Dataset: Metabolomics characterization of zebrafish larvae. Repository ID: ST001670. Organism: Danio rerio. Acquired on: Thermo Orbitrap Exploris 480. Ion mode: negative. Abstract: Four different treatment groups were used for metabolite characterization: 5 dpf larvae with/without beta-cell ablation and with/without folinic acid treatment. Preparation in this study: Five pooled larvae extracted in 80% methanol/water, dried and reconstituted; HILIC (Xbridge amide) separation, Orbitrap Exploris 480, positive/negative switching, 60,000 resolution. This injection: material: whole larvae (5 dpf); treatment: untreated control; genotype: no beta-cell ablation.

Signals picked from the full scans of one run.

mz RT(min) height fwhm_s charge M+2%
229.053 7.06 6.0e4 13 - -
126.965 7.08 5.1e5 36 - -
120.032 7.08 2.9e5 4 - -
93.021 7.08 1.6e5 3 - -
151.040 7.08 1.5e5 4 - -
393.136 7.08 9.6e4 7 - -
147.019 7.08 8.4e4 2 - -
202.067 7.08 8.0e4 16 - -
666.085 7.08 7.5e4 6 - -
485.069 7.08 7.4e4 16 - -
97.030 7.08 7.3e4 9 - -
304.034 7.08 6.9e4 5 - -
226.176 7.08 6.1e4 7 - -
135.043 7.08 5.8e4 15 - -
214.074 7.09 5.4e5 5 - -
185.046 7.09 4.4e5 8 - -
196.063 7.09 3.7e5 11 - -
293.114 7.09 3.1e5 6 1 -
478.219 7.09 3.1e5 3 - -
181.064 7.09 2.7e5 3 - -
155.035 7.09 2.4e5 6 - -
255.113 7.09 2.4e5 5 - -
245.078 7.09 2.1e5 5 - -
406.112 7.09 2.0e5 4 - -
382.115 7.09 1.7e5 3 - -
178.051 7.09 1.6e5 5 - -
415.134 7.09 1.6e5 3 - -
115.040 7.09 1.5e5 40 - -
116.929 7.09 1.5e5 6 - -
127.040 7.09 1.5e5 13 - -
282.005 7.09 1.5e5 5 - -
124.002 7.09 1.5e5 20 - -
302.981 7.09 1.4e5 6 - -
145.051 7.09 1.4e5 4 - -
298.093 7.09 1.4e5 8 - -
188.033 7.09 1.3e5 13 - -
339.093 7.09 1.3e5 7 - -
342.167 7.09 1.2e5 4 - -
407.119 7.09 1.2e5 6 - -
449.076 7.09 1.1e5 8 - -
109.030 7.09 9.4e4 7 - -
258.146 7.09 8.6e4 9 - -
157.087 7.09 8.3e4 11 - -
251.063 7.09 8.3e4 5 - -
344.040 7.09 7.0e4 16 - -
178.062 7.09 6.9e4 11 - -
173.046 7.09 6.7e4 5 - -
146.025 7.09 5.9e4 16 - -
88.988 7.09 5.7e4 5 - -
383.122 7.10 5.3e5 3 - -
208.061 7.10 4.1e5 5 - -
201.041 7.10 3.7e5 9 - -
641.090 7.10 3.3e5 134 - -
295.998 7.10 2.7e5 5 - -
262.070 7.10 2.3e5 5 - -
190.094 7.10 1.8e5 5 - -
399.129 7.10 1.8e5 3 - -
187.025 7.10 1.6e5 14 - -
248.054 7.10 1.5e5 5 - -
343.069 7.10 1.0e5 3 - -
233.030 7.10 9.9e4 6 - -
417.581 7.11 3.6e5 5 - -
403.556 7.11 2.7e5 5 - -
191.020 7.13 4.5e5 5 - -
209.080 7.13 3.2e5 4 - -
181.064 7.13 2.9e5 3 - -
178.067 7.13 1.5e5 4 - -
318.101 7.13 1.5e5 3 - -
195.074 7.13 1.4e5 4 - -
332.125 7.13 1.2e5 5 - -
153.019 7.13 1.2e5 12 - -
203.076 7.13 9.4e4 14 - -
388.100 7.13 9.2e4 3 - -
223.072 7.13 8.0e4 4 - -
226.072 7.13 7.8e4 3 - -
239.087 7.13 7.3e4 3 - -
109.986 7.13 6.8e4 10 - -
203.033 7.13 6.5e4 7 - -
358.114 7.13 6.1e4 9 - -
71.014 7.13 5.1e4 6 - -
328.071 7.14 3.2e5 6 - -
327.063 7.14 1.6e5 4 - -
105.019 7.14 1.4e5 7 - -
79.957 7.14 8.3e4 5 - -
125.024 7.14 8.1e4 11 - -
838.175 7.14 7.2e4 6 - -
111.009 7.14 6.8e4 11 - -
245.054 7.14 6.0e4 5 - -
271.004 7.15 3.7e5 6 - -
279.099 7.15 2.5e5 6 - -
417.079 7.15 1.1e5 5 - -
499.051 7.15 9.2e4 3 - -
643.089 7.15 7.6e4 45 - -
275.088 7.16 1.9e5 8 - -
362.106 7.16 6.2e4 3 - -
793.155 7.17 6.7e4 4 - -
120.032 7.18 2.6e5 5 - -
299.055 7.19 3.7e5 3 - -
382.550 7.19 1.3e5 7 - -
321.038 7.19 1.1e5 3 - -
300.062 7.20 5.5e5 3 - -
151.043 7.20 4.4e5 4 - -
88.040 7.20 4.3e5 3 - -
395.572 7.20 3.7e5 5 - -
181.058 7.20 3.5e5 4 - -
317.085 7.20 3.4e5 3 - -
231.062 7.20 2.9e5 4 - -
333.077 7.20 2.9e5 9 - -
121.082 7.20 2.9e5 3 - -
115.004 7.20 2.8e5 6 - -
175.038 7.20 2.8e5 4 - -
273.966 7.20 2.4e5 3 - -
243.062 7.20 2.1e5 3 - -
154.018 7.20 2.1e5 3 - -
87.009 7.20 1.9e5 17 - -
397.575 7.20 1.9e5 6 - -
873.394 7.20 1.8e5 4 3 -
286.060 7.20 1.8e5 3 - -
352.997 7.20 1.7e5 3 - -
260.969 7.20 1.5e5 3 - -
302.100 7.20 1.5e5 3 - -
349.089 7.20 1.5e5 3 - -
794.157 7.20 1.4e5 6 - -
205.036 7.20 1.2e5 4 - -
376.120 7.20 1.2e5 5 - -
112.040 7.20 1.1e5 5 - -
382.101 7.20 9.8e4 3 - -
217.035 7.20 9.4e4 6 - -
372.116 7.20 9.4e4 3 - -
304.061 7.20 8.9e4 3 - -
332.074 7.20 7.0e4 7 - -
201.025 7.20 6.6e4 9 - -
218.073 7.20 6.6e4 5 - -
123.902 7.20 6.5e4 6 - -
154.051 7.20 6.4e4 5 - -
146.082 7.20 6.4e4 4 - -
294.047 7.20 6.0e4 3 - -
285.060 7.20 5.9e4 8 - -
147.030 7.22 4.3e5 7 - -
89.036 7.22 4.0e5 3 - -
392.673 7.22 3.6e5 4 2 -
399.680 7.22 3.4e5 3 2 -
129.019 7.22 3.3e5 6 - -
141.017 7.22 3.2e5 7 - -
345.079 7.22 3.0e5 3 - -
473.225 7.22 3.0e5 3 - -
264.036 7.22 2.9e5 3 - -
138.971 7.22 2.6e5 3 - -
362.115 7.22 2.5e5 3 - -
359.156 7.22 2.4e5 4 - -
173.009 7.22 2.2e5 5 - -
299.103 7.22 1.6e5 3 - -
227.091 7.22 1.6e5 4 - -
110.985 7.22 1.5e5 5 - -
379.111 7.22 1.4e5 3 - -
209.030 7.22 1.2e5 6 - -
429.087 7.22 1.1e5 4 - -
265.075 7.22 1.1e5 7 - -
433.593 7.22 1.0e5 3 - -
212.060 7.22 9.2e4 4 - -
786.353 7.22 9.0e4 3 - -
455.097 7.22 8.0e4 3 - -
176.020 7.22 7.7e4 3 - -
171.103 7.22 7.5e4 7 - -
357.109 7.22 7.0e4 5 - -
346.163 7.22 6.1e4 5 - -
361.112 7.22 5.7e4 3 - -
439.220 7.23 5.4e5 5 1 -
191.020 7.23 5.2e5 8 1 -
701.153 7.23 3.4e5 4 - -
255.014 7.23 3.0e5 3 - -
316.035 7.23 2.5e5 3 - -
285.073 7.23 2.5e5 4 - -
677.330 7.23 2.4e5 4 - -
165.040 7.23 2.4e5 6 - -
456.210 7.23 2.0e5 4 1 -
459.209 7.23 1.9e5 3 - -
388.172 7.23 1.8e5 4 - -
309.110 7.23 1.7e5 4 - -
448.089 7.23 1.5e5 5 - -
379.136 7.23 1.4e5 3 - -
351.102 7.23 1.2e5 3 - -
219.015 7.23 1.2e5 8 - -
399.046 7.23 1.2e5 3 - -
700.151 7.23 1.1e5 3 - -
370.137 7.23 1.1e5 3 - -
387.595 7.23 1.0e5 3 - -
676.328 7.23 1.0e5 3 - -
278.052 7.23 9.9e4 6 - -
316.152 7.23 9.9e4 5 - -
249.059 7.23 9.2e4 6 - -
404.081 7.23 9.1e4 3 - -
173.093 7.23 9.1e4 4 - -
528.231 7.23 8.7e4 3 - -
177.040 7.23 8.5e4 4 - -
553.263 7.23 8.0e4 3 - -
521.149 7.23 7.9e4 6 - -
544.263 7.23 7.7e4 3 - -
330.167 7.23 7.5e4 9 - -
374.157 7.23 7.1e4 6 - -
